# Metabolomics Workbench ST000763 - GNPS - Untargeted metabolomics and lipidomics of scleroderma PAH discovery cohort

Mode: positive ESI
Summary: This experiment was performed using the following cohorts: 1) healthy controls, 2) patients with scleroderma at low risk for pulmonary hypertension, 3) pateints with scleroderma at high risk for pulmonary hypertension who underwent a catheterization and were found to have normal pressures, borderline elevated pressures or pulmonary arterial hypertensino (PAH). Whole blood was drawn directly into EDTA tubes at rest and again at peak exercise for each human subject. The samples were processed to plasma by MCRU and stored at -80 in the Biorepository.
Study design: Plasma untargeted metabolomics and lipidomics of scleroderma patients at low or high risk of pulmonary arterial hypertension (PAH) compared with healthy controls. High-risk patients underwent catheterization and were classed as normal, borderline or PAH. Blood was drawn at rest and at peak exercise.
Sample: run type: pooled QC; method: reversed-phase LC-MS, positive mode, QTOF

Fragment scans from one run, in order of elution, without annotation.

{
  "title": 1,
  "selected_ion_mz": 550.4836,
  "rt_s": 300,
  "peakList": [[550.4789, 100], [533.4507, 6], [532.4312, 2], [515.4449, 6], [497.4397, 2], [490.2784, 2], [490.2553, 9], [487.4438, 2], [451.4227, 1], [451.4017, 1], [451.3358, 2], [451.2512, 2], [445.3677, 3], [369.1174, 2], [355.0678, 1], [318.1090, 1], [165.0895, 4], [132.1411, 4], [100.1117, 7], [88.1134, 23], [88.0771, 14], [70.0694, 1]]
}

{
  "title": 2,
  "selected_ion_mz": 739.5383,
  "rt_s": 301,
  "peakList": [[739.5309, 100], [737.1791, 1], [719.5063, 3], [708.5318, 2], [699.5353, 2], [698.5326, 4], [697.5315, 17], [681.5534, 5], [680.4576, 19], [660.4365, 1], [639.4594, 2], [638.4507, 5], [622.4842, 3], [616.4077, 10], [556.4670, 9], [514.4708, 2], [514.4481, 1], [498.4868, 1], [474.4717, 1], [185.0793, 1], [184.0729, 2], [168.9605, 1]]
}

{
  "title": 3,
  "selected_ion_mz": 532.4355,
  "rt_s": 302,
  "peakList": [[532.4357, 100], [530.7637, 2], [515.4245, 3], [515.4005, 2], [515.3582, 3], [514.4369, 9], [473.2507, 2], [433.3702, 3], [433.3546, 5], [100.1132, 35], [83.0904, 1]]
}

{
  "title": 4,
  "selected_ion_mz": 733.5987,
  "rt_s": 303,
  "peakList": [[733.5942, 16], [675.5426, 100], [184.0734, 28]]
}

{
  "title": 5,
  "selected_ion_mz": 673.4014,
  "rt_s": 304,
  "peakList": [[615.5212, 42], [574.4013, 10], [574.3692, 61], [184.0753, 100], [100.1157, 13]]
}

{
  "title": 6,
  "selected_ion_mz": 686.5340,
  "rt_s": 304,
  "peakList": [[686.5286, 38], [675.5442, 100], [638.4548, 56], [514.4582, 32], [184.0734, 41]]
}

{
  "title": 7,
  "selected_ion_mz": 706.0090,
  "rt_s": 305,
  "peakList": [[706.0038, 100], [698.5169, 39], [655.4257, 10], [638.4441, 15], [515.4555, 4], [514.4639, 31], [184.0731, 18]]
}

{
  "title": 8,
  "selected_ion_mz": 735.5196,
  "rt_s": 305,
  "peakList": [[735.5184, 29], [705.5089, 9], [697.5222, 19], [677.5466, 100], [676.5486, 23], [638.4489, 8], [617.1724, 7], [514.4556, 4], [185.0762, 8], [184.0723, 25]]
}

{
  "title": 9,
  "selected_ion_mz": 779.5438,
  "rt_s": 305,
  "peakList": [[697.5266, 100], [638.4531, 26], [617.1785, 5], [514.4575, 11], [184.0727, 10]]
}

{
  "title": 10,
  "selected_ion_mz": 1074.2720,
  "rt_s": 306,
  "peakList": [[1074.2828, 100], [1043.7772, 4], [1043.2936, 14], [1043.2648, 18], [776.4796, 11], [698.5270, 21], [697.5248, 83], [638.4528, 12], [514.4615, 5]]
}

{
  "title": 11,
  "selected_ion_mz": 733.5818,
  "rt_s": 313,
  "peakList": [[733.5780, 100], [723.5353, 4], [675.5416, 76], [673.4159, 3], [664.4787, 7], [548.3188, 8], [540.4795, 10], [465.3436, 12], [184.0733, 52]]
}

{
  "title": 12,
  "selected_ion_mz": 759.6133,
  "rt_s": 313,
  "peakList": [[759.6025, 23], [701.5595, 100], [184.0737, 28]]
}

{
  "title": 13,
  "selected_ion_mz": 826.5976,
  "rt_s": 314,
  "peakList": [[826.5890, 100], [808.5839, 46], [184.0733, 15]]
}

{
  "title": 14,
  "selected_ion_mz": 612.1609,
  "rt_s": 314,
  "peakList": [[612.1617, 70], [595.1372, 25], [373.0858, 10], [371.1006, 8], [355.0703, 88], [299.0643, 8], [297.0818, 56], [281.0507, 100], [266.9994, 6], [223.0639, 25], [207.0322, 14]]
}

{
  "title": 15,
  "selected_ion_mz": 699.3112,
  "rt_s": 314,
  "peakList": [[639.1628, 100], [184.0831, 32], [184.0723, 32]]
}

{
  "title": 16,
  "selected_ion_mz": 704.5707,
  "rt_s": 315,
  "peakList": [[704.5690, 100], [701.5651, 1], [686.5596, 1], [187.0807, 1], [186.0781, 9], [185.0767, 11], [184.0734, 24]]
}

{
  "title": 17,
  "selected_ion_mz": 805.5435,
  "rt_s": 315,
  "peakList": [[805.5430, 100], [723.5428, 74], [664.4706, 19], [540.4709, 6], [184.0720, 4]]
}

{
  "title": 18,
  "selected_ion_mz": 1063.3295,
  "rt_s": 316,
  "peakList": [[1063.3217, 100], [724.5441, 33], [723.5408, 67], [702.5652, 42], [701.5557, 94], [665.4648, 5], [664.4686, 11], [540.4716, 4], [184.0737, 16]]
}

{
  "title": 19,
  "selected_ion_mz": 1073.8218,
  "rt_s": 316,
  "peakList": [[1073.8151, 72], [724.5474, 5], [723.5413, 100], [664.4679, 13]]
}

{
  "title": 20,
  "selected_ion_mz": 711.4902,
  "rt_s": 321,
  "peakList": [[652.4662, 100], [528.4744, 66], [59.0632, 5]]
}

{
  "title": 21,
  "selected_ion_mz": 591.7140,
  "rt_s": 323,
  "peakList": [[591.7126, 100], [574.5099, 6], [556.4396, 4], [531.3867, 9], [513.3600, 17], [177.1581, 5], [101.1144, 2], [100.1149, 17]]
}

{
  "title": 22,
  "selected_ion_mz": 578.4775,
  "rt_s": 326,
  "peakList": [[578.4745, 100], [563.4547, 12], [561.5149, 7], [561.4863, 37], [543.4952, 7], [543.4672, 26], [515.4774, 9], [479.3975, 6], [479.3696, 27], [433.3812, 6], [433.3647, 27], [419.3564, 9], [401.3409, 8], [391.3637, 2], [363.3332, 7], [312.1708, 5], [307.2911, 3], [297.1505, 3], [157.1038, 4], [135.1230, 7], [100.1142, 22]]
}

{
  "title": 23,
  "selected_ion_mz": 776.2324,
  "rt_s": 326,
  "peakList": [[776.2319, 100], [741.1956, 23], [519.1383, 8], [503.1080, 22], [445.1200, 32], [429.0892, 33], [415.0373, 4], [389.1129, 4], [371.1018, 60], [355.0705, 57], [341.0179, 22], [297.0829, 10], [281.0516, 26], [266.9994, 10], [223.0627, 9], [207.0315, 3]]
}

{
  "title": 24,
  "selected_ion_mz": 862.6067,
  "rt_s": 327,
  "peakList": [[862.6056, 25], [804.5523, 100], [602.5233, 8], [184.0725, 12]]
}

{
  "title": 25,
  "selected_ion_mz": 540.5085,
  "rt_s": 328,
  "peakList": [[540.5043, 100], [523.4584, 6], [505.4741, 6], [453.3853, 16], [441.3812, 4], [327.2016, 8], [133.0861, 3], [100.1135, 7], [89.1155, 5], [88.1143, 4], [59.0632, 9]]
}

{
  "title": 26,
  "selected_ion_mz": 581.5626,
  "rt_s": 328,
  "peakList": [[581.5541, 25], [482.4511, 39], [464.4451, 100], [446.4347, 9], [282.2812, 10], [264.2719, 46], [252.2701, 9]]
}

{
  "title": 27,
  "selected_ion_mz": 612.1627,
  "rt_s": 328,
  "peakList": [[612.1673, 100], [595.1431, 57], [505.0870, 10], [487.0629, 8], [400.9771, 8], [373.0820, 6], [371.1008, 17], [355.0699, 77], [297.0844, 25], [281.0509, 77], [267.0034, 5], [223.0752, 18], [223.0605, 10], [207.0308, 14]]
}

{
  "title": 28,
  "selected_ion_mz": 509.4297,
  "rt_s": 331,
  "peakList": [[509.4329, 100], [491.4763, 5], [451.3813, 18], [409.3358, 9], [373.3184, 7], [350.1973, 3], [293.2099, 3], [237.1551, 3], [165.0907, 4], [100.1152, 3], [71.0923, 2], [59.0637, 33]]
}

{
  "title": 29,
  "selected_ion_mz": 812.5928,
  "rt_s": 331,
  "peakList": [[812.5930, 25], [754.5405, 100], [184.0743, 12]]
}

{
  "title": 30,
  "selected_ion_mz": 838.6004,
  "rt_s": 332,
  "peakList": [[838.6030, 32], [780.5546, 100], [753.5206, 7], [184.0733, 11]]
}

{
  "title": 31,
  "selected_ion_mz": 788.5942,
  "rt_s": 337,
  "peakList": [[788.5884, 28], [730.5385, 100], [184.0730, 14]]
}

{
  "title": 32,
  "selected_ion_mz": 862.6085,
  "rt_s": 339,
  "peakList": [[862.6027, 26], [818.5294, 9], [804.5532, 100], [802.5416, 4], [780.5474, 4], [184.0735, 10]]
}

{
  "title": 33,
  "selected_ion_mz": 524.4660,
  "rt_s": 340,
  "peakList": [[524.4682, 100], [184.0711, 10], [100.1116, 54], [83.0844, 5]]
}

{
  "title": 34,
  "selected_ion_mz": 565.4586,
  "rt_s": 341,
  "peakList": [[489.3963, 100], [429.3650, 15], [59.0622, 42]]
}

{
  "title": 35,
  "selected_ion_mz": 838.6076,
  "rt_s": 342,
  "peakList": [[838.6063, 20], [780.5538, 100], [184.0734, 11]]
}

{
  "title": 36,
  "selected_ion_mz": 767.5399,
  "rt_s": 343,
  "peakList": [[767.5433, 100], [757.5447, 1], [756.5523, 27], [725.5674, 2], [719.4747, 2], [719.4497, 3], [709.5671, 1], [708.5121, 1], [688.4453, 1], [668.4680, 1], [644.4405, 1], [626.5197, 9], [595.4849, 2], [584.5169, 2], [584.4960, 1], [584.4454, 2], [573.4796, 2], [502.3413, 1], [185.0789, 2], [184.0730, 10]]
}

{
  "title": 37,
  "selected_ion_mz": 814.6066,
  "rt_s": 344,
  "peakList": [[814.6021, 24], [756.5532, 100], [184.0733, 13]]
}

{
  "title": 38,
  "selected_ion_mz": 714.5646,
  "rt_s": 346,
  "peakList": [[714.5546, 41], [704.5787, 6], [703.5734, 100], [666.4792, 40], [573.4886, 10], [542.4882, 23], [184.0734, 34]]
}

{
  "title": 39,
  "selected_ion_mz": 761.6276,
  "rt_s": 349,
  "peakList": [[703.5742, 100], [184.0735, 27]]
}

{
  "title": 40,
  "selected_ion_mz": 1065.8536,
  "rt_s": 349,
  "peakList": [[1065.8434, 44], [725.5562, 55], [704.5638, 4], [703.5733, 100], [666.4824, 13], [184.0726, 13]]
}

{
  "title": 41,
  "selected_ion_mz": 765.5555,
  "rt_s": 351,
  "peakList": [[765.5620, 100], [757.5618, 8], [756.5513, 8], [726.5597, 9], [725.5544, 14], [707.5408, 49], [706.5381, 8], [703.5686, 2], [667.4864, 2], [666.4794, 4], [624.5062, 10], [580.5348, 4], [542.4897, 2], [185.0762, 3], [184.0732, 25]]
}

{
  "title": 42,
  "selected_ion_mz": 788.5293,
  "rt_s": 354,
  "peakList": [[782.5654, 6], [730.5976, 5], [730.5565, 4], [729.5015, 9], [728.5148, 6], [647.5024, 100], [605.5114, 7], [603.5343, 51], [599.5013, 9], [502.3193, 5], [361.2749, 8], [184.0731, 22]]
}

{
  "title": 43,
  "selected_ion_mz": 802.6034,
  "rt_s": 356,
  "peakList": [[744.5513, 100], [743.4605, 34], [619.4657, 36], [184.0735, 23]]
}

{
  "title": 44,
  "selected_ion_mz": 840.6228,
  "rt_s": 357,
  "peakList": [[782.5681, 100], [184.0735, 14]]
}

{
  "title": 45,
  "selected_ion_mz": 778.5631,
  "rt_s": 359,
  "peakList": [[752.5713, 11], [751.5698, 12], [719.4606, 100], [595.4688, 87], [573.4910, 13], [184.0743, 14], [146.9821, 7]]
}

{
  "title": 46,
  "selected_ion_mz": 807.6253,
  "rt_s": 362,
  "peakList": [[804.9921, 14], [185.0755, 41], [184.0731, 100], [125.0003, 10], [86.0983, 4]]
}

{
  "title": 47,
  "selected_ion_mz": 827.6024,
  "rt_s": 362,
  "peakList": [[827.5956, 100], [810.5627, 5], [807.5732, 2], [806.5764, 2], [645.4814, 1], [628.5374, 2], [627.5345, 17], [341.3048, 1], [185.0762, 1], [184.0738, 11]]
}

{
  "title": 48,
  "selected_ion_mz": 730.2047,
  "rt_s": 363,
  "peakList": [[185.0767, 10], [184.0734, 100]]
}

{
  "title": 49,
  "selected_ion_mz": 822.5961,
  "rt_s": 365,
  "peakList": [[822.5921, 100], [816.5913, 1], [813.5795, 1], [806.5673, 6], [792.5545, 1], [769.4594, 1], [764.5579, 13], [763.4960, 1], [740.5772, 2], [739.5625, 1], [717.5776, 1], [681.5151, 1], [184.0730, 14]]
}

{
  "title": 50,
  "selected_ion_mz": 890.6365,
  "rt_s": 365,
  "peakList": [[890.6387, 13], [832.5811, 22], [807.5677, 100], [806.5657, 12], [630.5511, 43], [629.5464, 7], [184.0732, 10]]
}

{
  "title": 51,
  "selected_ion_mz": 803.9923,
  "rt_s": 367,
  "peakList": [[784.5782, 43], [783.5739, 100], [782.5706, 96], [745.4741, 25], [621.4822, 28], [185.0788, 11], [184.0736, 86]]
}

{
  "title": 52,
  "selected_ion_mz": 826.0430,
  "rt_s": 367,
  "peakList": [[826.0441, 100], [809.5186, 7], [782.5427, 5], [767.5683, 8], [766.5344, 3], [697.9407, 6], [627.5478, 16], [550.3524, 5], [550.3249, 7], [478.3282, 9], [184.0738, 34]]
}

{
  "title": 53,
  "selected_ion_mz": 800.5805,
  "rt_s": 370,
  "peakList": [[800.5805, 100], [784.6202, 1], [784.5693, 1], [784.5374, 1], [783.6013, 1], [783.5677, 3], [782.5693, 13], [782.5309, 1], [758.6081, 1], [496.3346, 1], [185.0778, 1], [184.0724, 14], [125.0019, 1]]
}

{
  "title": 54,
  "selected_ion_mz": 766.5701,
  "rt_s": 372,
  "peakList": [[766.5632, 100], [758.5696, 34], [625.5104, 50], [624.5060, 7], [623.5009, 4], [581.5400, 3], [184.0735, 18]]
}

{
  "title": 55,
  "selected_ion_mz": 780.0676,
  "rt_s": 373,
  "peakList": [[760.5753, 50], [759.5725, 100], [758.5688, 67], [721.4798, 46], [597.4869, 36], [575.5038, 9], [185.0763, 5], [184.0733, 50], [146.9812, 4]]
}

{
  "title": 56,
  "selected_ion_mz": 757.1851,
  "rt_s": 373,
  "peakList": [[755.5502, 10], [496.3369, 9], [185.0763, 15], [184.0731, 100]]
}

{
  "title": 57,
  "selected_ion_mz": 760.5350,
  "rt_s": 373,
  "peakList": [[758.1451, 8], [186.0773, 27], [185.0756, 54], [184.0726, 100], [125.0002, 7]]
}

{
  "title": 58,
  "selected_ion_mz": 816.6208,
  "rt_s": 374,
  "peakList": [[816.6109, 27], [758.5675, 100], [184.0728, 15]]
}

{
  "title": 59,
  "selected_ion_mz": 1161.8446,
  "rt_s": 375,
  "peakList": [[1161.8422, 57], [808.5845, 35], [807.5762, 8], [807.5494, 7], [806.5637, 24], [805.5532, 7], [785.5828, 6], [784.5825, 14], [783.5710, 14], [782.5619, 30], [781.5514, 26], [780.5504, 47], [760.5963, 5], [760.5660, 6], [759.5699, 28], [758.5666, 100], [184.0733, 12]]
}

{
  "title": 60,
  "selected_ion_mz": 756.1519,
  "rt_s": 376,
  "peakList": [[185.0750, 7], [184.0732, 100]]
}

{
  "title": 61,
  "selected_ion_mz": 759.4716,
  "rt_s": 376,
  "peakList": [[757.1479, 11], [185.0752, 40], [184.0727, 100], [125.0000, 8]]
}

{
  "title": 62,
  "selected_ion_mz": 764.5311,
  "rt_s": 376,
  "peakList": [[764.5353, 77], [623.5021, 43], [579.5333, 100]]
}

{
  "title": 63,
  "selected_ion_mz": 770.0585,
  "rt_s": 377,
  "peakList": [[759.5695, 7], [758.5687, 8], [752.5485, 7], [581.5397, 10], [580.5372, 100], [579.5322, 11], [184.0735, 6]]
}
